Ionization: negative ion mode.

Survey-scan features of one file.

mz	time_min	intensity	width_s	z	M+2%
696.103	4.59	8.2e1	6	-	-
603.616	4.59	7.3e1	6	-	-
683.086	4.59	5.8e1	5	-	-
1245.235	4.59	4.3e1	6	-	-
116.929	4.59	3.2e1	20	-	-
593.158	4.61	6.2e2	6	1	12
718.072	4.61	1.9e2	5	-	-
964.300	4.61	1.0e2	5	-	-
672.089	4.61	8.8e1	4	-	-
729.088	4.61	8.0e1	3	-	-
741.062	4.61	5.6e1	4	-	-
739.054	4.61	5.0e1	7	-	-
822.992	4.61	4.9e1	6	-	-
829.012	4.61	4.8e1	7	-	-
818.997	4.61	4.2e1	7	-	-
847.945	4.63	3.1e1	6	-	-
1215.356	4.66	1.6e3	4	1	-
755.100	4.66	9.0e2	3	1	39
751.065	4.66	3.4e2	6	1	-
1185.343	4.66	3.2e2	4	1	-
750.068	4.66	2.7e2	3	-	-
709.099	4.66	2.3e2	4	1	-
747.070	4.66	2.2e2	8	-	-
163.040	4.66	1.7e2	3	-	-
463.094	4.66	1.6e2	3	-	-
521.205	4.66	1.2e2	5	-	-
1306.465	4.66	6.7e1	5	-	-
733.059	4.66	3.1e1	8	-	-
607.171	4.68	1.5e4	3	1	6
419.136	4.68	6.1e1	4	-	-
158.896	4.69	2.8e1	8	-	-
496.251	4.71	2.3e2	5	-	-
717.283	4.74	6.3e1	6	-	-
159.894	4.74	5.5e1	33	-	-
389.127	4.78	5.4e2	5	-	-
585.199	4.80	2.7e1	10	-	-
505.138	4.85	3.5e2	4	1	-
483.995	4.85	1.5e2	7	-	-
339.072	4.86	1.4e3	4	-	-
737.076	4.86	5.0e2	6	-	-
733.073	4.86	3.1e2	5	-	-
677.140	4.86	2.7e2	7	-	-
441.003	4.86	1.8e2	5	-	-
225.068	4.86	1.1e2	3	-	-
649.177	4.86	9.4e1	8	1	-
397.012	4.86	9.2e1	5	-	-
442.995	4.86	7.7e1	4	-	-
115.004	4.86	6.7e1	4	-	-
802.038	4.86	5.6e1	7	-	-
590.927	4.86	4.6e1	5	-	-
222.055	4.86	4.4e1	6	-	-
208.039	4.86	2.9e1	4	-	-
496.249	4.88	3.4e2	4	1	-
480.000	4.88	3.8e1	7	-	-
193.050	4.90	1.1e2	5	-	-
763.286	4.90	2.5e1	5	-	-
1028.402	4.91	3.0e1	9	-	-
133.014	4.95	1.3e2	10	-	-
162.895	4.95	9.2e1	59	-	-
1144.408	4.95	2.9e1	7	-	-
864.237	4.98	3.5e1	7	-	-
505.145	5.00	5.6e1	7	-	-
1058.408	5.03	1.8e3	4	1	22
1114.327	5.03	1.7e2	4	-	-
1116.332	5.03	1.1e2	4	-	-
1073.425	5.03	5.0e1	5	-	-
144.901	5.03	2.9e1	27	-	-
389.125	5.05	9.1e1	6	-	-
416.108	5.10	7.1e2	4	1	-
143.901	5.10	2.6e1	37	-	-
250.943	5.12	2.8e1	32	-	-
896.347	5.14	3.7e1	6	-	-
585.204	5.19	2.9e1	5	-	-
1144.413	5.22	2.3e2	5	1	23
449.148	5.22	6.0e1	4	-	-
416.110	5.25	9.6e1	3	-	-
501.160	5.25	4.4e1	5	-	-
478.091	5.27	8.7e1	3	-	-
419.138	5.29	2.9e2	5	-	-
535.150	5.29	1.4e2	4	-	-
143.898	5.31	2.6e1	14	-	-
577.155	5.32	3.9e1	10	-	-
837.323	5.34	9.5e1	4	1	-
160.894	5.36	6.8e1	139	-	-
465.278	5.36	2.6e1	4	-	-
428.109	5.37	3.4e1	5	-	-
385.153	5.37	2.5e1	7	-	-
164.896	5.39	4.8e1	78	-	-
385.161	5.39	2.9e1	11	-	-
896.356	5.42	1.5e2	6	-	-
302.794	5.42	2.9e1	24	-	-
898.356	5.44	3.4e1	5	-	-
156.896	5.65	6.1e1	272	-	-
144.899	5.68	3.1e1	73	-	-
601.271	5.71	1.6e2	5	1	-
663.270	5.71	1.2e2	7	1	-
603.287	5.71	4.6e1	6	-	-
557.117	5.71	3.5e1	9	-	-
591.173	5.73	1.0e2	4	-	-
775.316	5.73	7.4e1	8	-	-
592.185	5.73	3.6e1	6	-	-
807.312	5.75	8.7e1	7	-	-
162.894	5.76	9.7e1	259	-	-
413.221	5.88	4.4e1	5	-	-
792.223	5.92	7.2e1	6	-	-
860.182	5.92	5.1e1	5	-	-
716.253	5.92	3.4e1	6	-	-
734.298	5.93	1.6e3	4	1	13
790.221	5.93	1.5e2	5	-	-
732.283	5.93	1.3e2	6	1	-
861.185	5.93	4.9e1	6	-	-
750.281	5.93	3.7e1	6	-	-
704.285	5.95	8.3e1	4	1	-
748.269	5.95	5.1e1	5	-	-
863.175	5.95	3.1e1	6	-	-
633.268	5.99	2.9e1	7	-	-
492.106	6.00	2.4e2	5	-	-
476.114	6.00	1.6e2	4	-	-
487.128	6.00	9.7e1	5	1	-
341.106	6.00	3.8e1	5	-	-
433.107	6.02	4.4e1	7	-	-
159.895	6.09	6.9e1	146	-	-
143.900	6.10	2.9e1	55	-	-
885.485	6.12	5.4e1	6	-	-
883.461	6.27	4.3e1	5	-	-
140.901	6.27	2.8e1	34	-	-
185.037	6.36	3.2e1	4	-	-
629.268	6.39	1.5e2	6	1	26
691.267	6.39	1.2e2	6	1	-
158.894	6.43	4.4e1	112	-	-
164.896	6.55	4.6e1	56	-	-
661.250	6.67	5.2e1	5	-	-
439.228	6.67	4.1e1	8	-	-
597.263	6.70	2.7e1	5	-	-
144.899	6.78	3.2e1	67	-	-
146.900	7.02	3.9e1	76	-	-
160.894	7.06	6.4e1	37	-	-
158.895	7.12	3.7e1	128	-	-
161.893	7.26	4.2e1	6	-	-
164.896	7.38	4.4e1	132	-	-
291.184	7.38	2.8e1	5	-	-
146.898	7.47	3.6e1	22	-	-
161.896	7.64	4.1e1	56	-	-
160.893	7.81	6.0e1	36	-	-
144.896	7.89	2.8e1	8	-	-
146.900	7.92	4.2e1	53	-	-
161.896	8.21	4.1e1	36	-	-
160.894	8.33	5.7e1	129	-	-
159.896	8.40	5.2e1	17	-	-
146.898	8.72	2.9e1	8	-	-
159.894	8.79	4.9e1	13	-	-
161.897	8.81	3.7e1	7	-	-
158.893	8.91	3.1e1	12	-	-
144.898	8.93	2.8e1	27	-	-
159.895	8.94	5.1e1	50	-	-
530.090	9.05	8.8e1	8	-	-
635.021	9.06	5.8e1	6	-	-
637.025	9.06	3.3e1	10	-	-
526.103	9.06	2.9e1	10	-	-
630.989	9.06	2.6e1	7	-	-
530.096	9.11	5.6e1	6	-	-
146.902	9.15	3.3e1	39	-	-
293.184	9.18	4.9e1	13	-	-
293.178	9.20	6.0e1	9	-	-
236.106	9.20	4.3e1	8	-	-
221.155	9.20	2.5e1	4	-	-
161.896	9.22	3.7e1	79	-	-
158.894	9.23	3.0e1	68	-	-
144.898	9.35	2.5e1	24	-	-
156.896	9.42	4.4e1	67	-	-
368.980	9.61	5.4e1	11	-	-
164.897	9.61	3.3e1	22	-	-
146.903	9.68	2.7e1	13	-	-
146.899	9.73	2.8e1	20	-	-
162.894	9.96	6.8e1	96	-	-
159.897	10.13	4.3e1	8	-	-
159.894	10.19	4.2e1	49	-	-
161.896	10.37	2.8e1	7	-	-
156.895	10.63	3.2e1	28	-	-
164.899	10.88	3.1e1	24	-	-
159.894	10.97	3.9e1	64	-	-
160.891	11.09	3.2e1	10	-	-
164.895	11.24	2.6e1	29	-	-
162.895	11.43	4.4e1	11	-	-
160.892	11.56	3.1e1	9	-	-
162.894	11.65	4.5e1	71	-	-
265.151	11.75	5.0e1	18	-	-
156.896	11.77	2.6e1	12	-	-
486.288	12.62	3.5e1	14	-	-
485.288	12.69	8.8e1	31	-	-
486.298	12.86	2.9e1	13	-	-
162.893	13.18	3.3e1	7	-	-
485.286	13.25	2.6e1	7	-	-
518.979	13.26	3.1e1	13	-	-
309.175	13.42	2.8e1	22	-	-
162.897	13.43	2.5e1	11	-	-
162.893	13.60	2.8e1	18	-	-
144.924	14.03	2.5e1	18	-	-
112.987	14.06	2.6e1	34	-	-
713.195	14.61	3.0e1	13	-	-
